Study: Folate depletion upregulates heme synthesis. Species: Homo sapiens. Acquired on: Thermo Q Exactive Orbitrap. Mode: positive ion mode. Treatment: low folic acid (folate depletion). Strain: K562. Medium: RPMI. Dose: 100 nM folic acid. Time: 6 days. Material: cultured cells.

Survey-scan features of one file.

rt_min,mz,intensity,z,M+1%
2.19,235.071,5.8e5,-,-
2.19,313.055,5.5e5,-,-
2.19,282.060,5.4e5,-,-
2.19,368.119,5.0e5,-,-
2.19,389.119,4.9e5,-,-
2.22,180.102,1.6e6,-,-
2.22,318.082,1.5e6,-,-
2.22,197.045,1.4e6,-,-
2.22,313.103,1.4e6,-,-
2.22,289.055,1.4e6,-,-
2.22,407.130,1.4e6,-,-
2.22,156.066,1.4e6,-,-
2.22,400.087,1.3e6,-,-
2.22,257.077,1.3e6,-,-
2.22,227.103,1.3e6,-,-
2.22,165.066,1.3e6,-,-
2.22,182.081,1.3e6,-,-
2.22,314.087,1.3e6,-,-
2.22,301.103,1.3e6,-,-
2.22,241.119,1.2e6,-,-
2.22,276.108,1.2e6,-,-
2.22,378.103,1.2e6,-,-
2.22,327.119,1.1e6,-,-
2.22,168.066,1.1e6,-,-
2.22,334.113,1.0e6,-,-
2.22,199.024,1.0e6,-,-
2.22,132.066,9.7e5,-,-
2.22,315.119,9.4e5,-,-
2.22,285.108,9.4e5,-,-
2.22,255.097,8.6e5,-,-
2.22,158.081,8.4e5,-,-
2.22,271.045,7.8e5,-,-
2.22,319.114,7.6e5,-,-
2.22,304.066,7.5e5,-,-
2.22,355.114,7.0e5,-,-
2.22,297.108,6.9e5,-,-
2.22,315.082,6.7e5,-,-
2.22,268.082,6.5e5,-,-
2.22,281.077,6.4e5,-,-
2.22,297.060,6.1e5,-,-
2.22,247.093,6.0e5,-,-
2.22,346.077,6.0e5,-,-
2.22,299.087,5.8e5,-,-
2.22,399.103,5.8e5,-,-
2.22,138.055,5.7e5,-,-
2.22,317.098,5.7e5,-,-
2.22,380.119,5.5e5,-,-
2.22,267.098,5.2e5,-,-
2.22,371.108,5.2e5,-,-
2.22,391.135,4.8e5,-,-
2.22,367.114,4.1e5,-,-
2.22,349.124,3.8e5,-,-
2.26,259.093,1.5e6,-,-
2.26,256.045,1.4e6,-,-
2.26,213.051,1.4e6,-,-
2.26,295.093,1.3e6,-,-
2.26,217.082,1.3e6,-,-
2.26,343.114,1.1e6,-,-
2.26,126.055,9.8e5,-,-
2.26,323.124,9.3e5,-,-
2.26,335.061,9.2e5,-,-
2.26,404.119,8.7e5,-,-
2.26,311.087,7.8e5,-,-
2.26,254.077,7.6e5,-,-
2.26,90.055,7.6e5,-,-
2.26,123.055,7.5e5,-,-
2.26,230.102,7.0e5,-,-
2.26,274.056,6.8e5,-,-
2.26,157.050,6.4e5,-,-
2.26,392.119,6.2e5,-,-
2.26,306.082,6.2e5,-,-
2.26,374.108,6.1e5,-,-
2.26,196.097,5.9e5,-,-
2.26,345.129,5.8e5,-,-
2.26,317.050,5.7e5,-,-
2.26,359.108,5.6e5,-,-
2.26,308.087,5.1e5,-,-
2.26,303.082,5.1e5,-,-
2.26,215.056,4.6e5,-,-
2.30,115.039,1.6e6,-,-
2.30,322.077,9.8e5,-,-
2.30,269.077,8.5e5,-,-
2.30,227.139,7.9e5,-,-
2.30,333.093,6.7e5,-,-
2.30,117.055,6.5e5,-,-
2.30,365.156,5.5e5,-,-
2.33,183.040,1.2e6,-,-
2.33,343.006,7.5e5,-,-
2.33,255.014,6.4e5,-,-
2.33,127.039,5.9e5,-,-
2.33,190.108,4.0e5,-,-
2.33,307.113,3.6e5,-,-
2.33,353.097,3.2e5,-,-
2.33,159.029,3.2e5,-,-
2.37,83.013,1.5e6,-,-
2.37,174.076,1.4e6,-,-
2.37,212.092,1.1e6,-,-
2.37,195.040,9.8e5,-,-
2.37,418.135,9.1e5,-,-
2.37,145.050,8.5e5,-,-
2.37,390.103,6.6e5,-,-
2.37,170.081,5.2e5,-,-
2.37,265.032,4.1e5,-,-
2.40,148.077,1.6e6,-,-
2.40,195.077,1.3e6,-,-
2.40,114.092,1.0e6,-,-
2.40,193.061,8.3e5,-,-
2.40,244.118,7.3e5,-,-
2.40,198.088,7.0e5,-,-
2.40,210.040,5.5e5,-,-
2.40,96.045,4.8e5,-,-
2.40,240.181,3.8e5,-,-
2.40,255.061,3.0e5,-,-
2.44,166.050,1.4e6,-,-
2.44,121.076,1.2e6,-,-
2.44,221.053,1.1e6,-,-
2.44,302.124,1.0e6,-,-
2.44,117.063,9.8e5,-,-
2.44,153.066,9.7e5,-,-
2.44,240.087,8.1e5,-,-
2.44,316.066,7.8e5,-,-
2.44,214.035,7.2e5,-,-
2.44,324.129,7.1e5,-,-
2.44,333.335,6.6e5,-,-
2.44,361.124,6.6e5,-,-
2.44,222.088,6.3e5,-,-
2.44,215.074,5.9e5,-,-
2.44,408.114,5.7e5,-,-
2.44,312.119,4.7e5,-,-
2.44,416.083,4.5e5,-,-
2.44,199.064,4.1e5,-,-
2.44,257.066,3.6e5,-,-
2.44,348.129,3.4e5,-,-
2.44,240.108,3.1e5,-,-
2.44,176.035,2.8e5,-,-
2.44,272.295,2.8e5,-,-
2.44,228.123,2.8e5,-,-
2.44,275.124,2.5e5,-,-
2.47,205.071,1.1e6,-,-
2.47,169.134,8.8e5,-,-
2.47,296.098,8.3e5,-,-
2.47,149.071,6.8e5,-,-
2.47,282.082,5.2e5,-,-
2.47,160.076,4.9e5,-,-
2.47,394.135,4.6e5,-,-
2.47,139.123,4.1e5,-,-
2.47,329.051,4.1e5,-,-
2.47,252.098,3.9e5,-,-
2.47,207.077,3.7e5,-,-
2.47,172.024,3.5e5,-,-
2.47,268.139,3.2e5,-,-
2.47,158.154,2.8e5,-,-
2.47,327.119,2.7e5,-,-
2.47,314.051,2.6e5,-,-
2.47,374.109,2.6e5,-,-
2.47,197.064,2.6e5,-,-
2.47,178.087,2.5e5,-,-
2.47,88.039,2.5e5,-,-
2.47,293.077,2.5e5,-,-
2.51,181.026,7.8e5,-,-
2.51,218.103,6.7e5,-,-
2.51,310.113,6.5e5,-,-
2.51,212.067,5.7e5,-,-
2.51,313.067,4.0e5,-,-
2.51,116.034,3.0e5,-,-
2.51,128.071,2.6e5,-,-
2.55,95.060,6.6e5,-,-
2.55,210.197,3.5e5,-,-
2.55,232.047,3.4e5,-,-
2.55,223.072,2.9e5,-,-
2.58,231.050,1.6e6,-,-
2.58,272.124,1.4e6,-,-
2.58,222.040,1.4e6,-,-
2.58,273.072,1.3e6,-,-
2.58,127.045,1.1e6,-,-
2.58,138.092,1.1e6,-,-
2.58,200.067,1.1e6,-,-
2.58,244.264,9.5e5,-,-
2.58,203.067,6.2e5,-,-
2.58,263.087,4.6e5,-,-
2.58,294.119,4.5e5,-,-
2.58,294.082,4.5e5,-,-
2.58,208.072,4.1e5,-,-
2.58,211.181,4.0e5,-,-
2.58,183.113,3.6e5,-,-
2.58,205.109,2.7e5,-,-
2.62,299.038,1.2e6,-,-
2.62,271.044,8.5e5,-,-
2.62,260.113,7.8e5,-,-
2.62,76.039,7.3e5,-,-
2.62,96.021,5.5e5,-,-
2.62,317.048,5.5e5,-,-
2.62,169.050,4.7e5,-,-
2.62,313.055,4.4e5,-,-
2.62,91.054,4.0e5,-,-
2.62,366.103,4.0e5,-,-
2.62,282.118,3.2e5,-,-
2.62,138.019,3.2e5,-,-
2.62,229.999,3.2e5,-,-
2.65,129.018,9.6e5,-,-
2.65,350.048,4.6e5,-,-
2.65,282.060,4.4e5,-,-
2.65,149.032,3.7e5,-,-
2.65,317.098,3.3e5,-,-
2.65,125.024,3.2e5,-,-
2.65,360.363,3.0e5,-,-
2.65,199.181,2.9e5,-,-
2.65,402.103,2.8e5,-,-
2.69,373.124,1.6e6,-,-
2.69,113.023,1.5e6,-,-
2.69,185.045,1.4e6,-,-
2.69,285.001,1.2e6,-,-
2.69,245.006,7.6e5,-,-
2.69,187.024,7.6e5,-,-
2.69,157.050,4.9e5,-,-
2.69,334.077,4.5e5,-,-
2.69,178.098,4.5e5,-,-
2.69,168.123,4.0e5,-,-
2.69,129.066,3.4e5,-,-
2.69,249.080,3.3e5,-,-
2.69,89.060,3.3e5,-,-
2.69,367.066,2.6e5,-,-
2.72,191.055,1.4e6,-,-
2.72,173.045,1.1e6,-,-
2.72,169.025,1.1e6,-,-
2.72,291.009,9.8e5,-,-
2.72,201.051,8.7e5,-,-
2.72,121.040,7.4e5,-,-
2.72,140.071,6.2e5,-,-
2.72,229.025,6.1e5,-,-
2.72,229.022,6.0e5,-,-
2.72,130.086,5.2e5,-,-
2.72,279.119,3.9e5,-,-
2.72,318.130,3.5e5,-,-
2.72,768.553,3.4e5,-,-
2.76,325.103,1.6e6,1,24
2.76,156.029,1.6e6,-,-
2.76,146.045,1.3e6,-,-
2.76,210.076,1.3e6,-,-
2.76,312.092,1.0e6,-,-
2.76,166.014,7.7e5,-,-
2.76,225.051,7.0e5,-,-
2.76,297.072,6.0e5,-,-
2.76,282.109,4.2e5,-,-
2.76,213.040,3.9e5,-,-
2.76,124.040,3.5e5,-,-
2.76,247.032,3.0e5,-,-
2.76,226.035,2.8e5,-,-
2.76,255.061,2.8e5,-,-
2.76,140.034,2.6e5,-,-
2.76,342.103,2.6e5,-,-
2.80,238.071,1.3e6,-,-
2.80,261.108,1.1e6,-,-
2.80,305.087,1.0e6,-,-
2.80,164.034,7.0e5,-,-
2.80,340.124,5.7e5,-,-
2.80,195.029,5.1e5,-,-
2.80,274.056,4.3e5,-,-
2.80,226.119,4.2e5,-,-
2.80,288.083,4.0e5,-,-
2.80,119.034,3.8e5,-,-
2.80,126.055,3.6e5,-,-
2.80,115.050,3.4e5,-,-
2.80,145.050,3.3e5,-,-
2.80,228.098,3.2e5,-,-
2.80,384.114,3.2e5,-,-
2.80,175.050,2.9e5,-,-
2.80,211.024,2.7e5,-,-
2.83,154.050,1.4e6,-,-
2.83,156.066,1.3e6,-,-
2.83,197.045,1.1e6,-,-
2.83,206.066,9.1e5,-,-
2.83,154.098,7.5e5,-,-
2.83,151.087,5.6e5,-,-
2.83,237.039,5.4e5,-,-
2.83,203.103,5.3e5,-,-
2.83,206.045,5.3e5,-,-
2.83,145.061,5.3e5,-,-
2.83,280.176,5.2e5,-,-
2.83,214.119,5.2e5,-,-
2.83,276.108,5.1e5,-,-
2.83,304.300,4.5e5,-,-
2.83,196.024,4.1e5,-,-
2.83,249.135,4.0e5,-,-
2.83,162.040,3.8e5,-,-
2.83,257.090,3.4e5,-,-
2.83,244.043,3.4e5,-,-
2.83,285.072,3.4e5,-,-
2.83,96.044,3.3e5,-,-
2.83,245.066,3.3e5,-,-
2.83,251.066,3.3e5,-,-
2.83,85.076,3.2e5,-,-
2.83,199.060,3.0e5,-,-
2.83,290.124,2.6e5,-,-
2.83,284.197,2.6e5,-,-
2.83,268.093,2.5e5,-,-
2.83,158.154,2.3e5,-,-
2.87,266.104,1.5e6,-,-
2.87,183.040,1.3e6,-,-
2.87,128.071,9.0e5,-,-
2.87,238.119,8.8e5,-,-
2.87,181.050,8.4e5,-,-
2.87,168.077,8.1e5,-,-
2.87,353.098,8.0e5,-,-
2.87,305.135,3.7e5,-,-
2.87,249.037,3.7e5,-,-
2.87,362.108,3.6e5,-,-
2.87,211.181,3.3e5,-,-
2.87,151.039,3.0e5,-,-
2.87,194.045,2.9e5,-,-
2.87,217.071,2.8e5,-,-
2.87,112.087,2.7e5,-,-
2.90,107.024,1.3e6,-,-
2.90,233.077,1.3e6,-,-
2.90,257.029,9.5e5,-,-
2.90,109.076,7.9e5,-,-
2.90,357.093,5.8e5,-,-
2.90,340.078,4.4e5,-,-
2.90,283.110,4.3e5,-,-
2.90,118.050,4.3e5,-,-
2.90,338.108,4.0e5,-,-
2.90,347.108,3.2e5,-,-
2.90,339.082,3.2e5,-,-
2.90,286.056,3.2e5,-,-
2.90,414.103,3.1e5,-,-
2.90,236.077,2.8e5,-,-
2.90,314.181,2.8e5,-,-
2.90,273.080,2.7e5,-,-
2.90,231.069,2.6e5,-,-
2.90,315.082,2.6e5,-,-
2.90,433.146,2.6e5,-,-
2.90,254.114,2.2e5,-,-
2.90,406.098,2.0e5,-,-
2.94,147.067,1.1e6,-,-
2.94,138.075,8.7e5,-,-
2.94,235.119,8.7e5,-,-
2.94,388.088,7.6e5,-,-
2.94,108.068,7.5e5,-,-
2.94,97.076,6.0e5,-,-
2.94,128.046,5.5e5,-,-
2.94,358.114,5.4e5,-,-
2.94,278.087,5.1e5,-,-
2.94,155.075,4.9e5,-,-
2.94,292.066,4.6e5,-,-
2.94,238.082,4.6e5,-,-
2.94,315.032,4.5e5,-,-
2.94,297.022,3.3e5,-,-
2.94,293.098,3.1e5,-,-
2.94,242.114,3.0e5,-,-
2.94,186.040,3.0e5,-,-
2.94,300.119,2.7e5,-,-
2.94,236.014,2.7e5,-,-
2.94,382.077,2.6e5,-,-
2.94,312.119,2.1e5,-,-
2.97,270.061,1.2e6,-,-
2.97,174.055,1.1e6,-,-
2.97,172.072,6.2e5,-,-
2.97,156.079,5.4e5,-,-
2.97,195.077,2.9e5,-,-
2.97,316.103,2.5e5,-,-
2.97,172.133,2.1e5,-,-
2.97,295.093,2.1e5,-,-
3.01,109.040,1.1e6,-,-
3.01,245.077,1.0e6,-,-
3.01,158.081,9.4e5,-,-
3.01,160.032,9.2e5,-,-
3.01,147.077,3.9e5,-,-
3.01,290.135,3.2e5,-,-
3.01,400.086,2.1e5,-,-
3.01,99.008,1.8e5,-,-
3.05,191.093,1.2e6,-,-
3.05,310.103,1.0e6,-,-
3.05,180.077,8.3e5,-,-
3.05,170.056,7.8e5,-,-
3.05,297.108,6.8e5,-,-
3.05,313.067,4.4e5,-,-
3.05,244.093,3.1e5,-,-
3.05,369.103,3.0e5,-,-
3.05,348.129,2.8e5,-,-
3.05,360.093,2.7e5,-,-
3.05,355.114,2.6e5,-,-
3.05,315.119,2.5e5,-,-
3.05,167.045,2.2e5,-,-
3.05,233.066,1.8e5,-,-
3.08,187.108,1.4e6,-,-
3.08,237.087,1.1e6,-,-
3.08,332.098,7.3e5,-,-
3.08,601.102,6.9e5,-,-
3.08,376.088,5.3e5,-,-
3.08,193.072,4.9e5,-,-
3.08,221.113,4.4e5,-,-
3.08,173.132,3.9e5,-,-
3.08,394.135,3.8e5,-,-
3.08,596.147,3.2e5,-,-
3.08,283.075,3.1e5,-,-
3.08,334.113,3.1e5,-,-
3.08,193.083,3.1e5,-,-
3.08,258.108,2.6e5,-,-
3.08,304.066,2.5e5,-,-
3.08,359.108,2.3e5,-,-
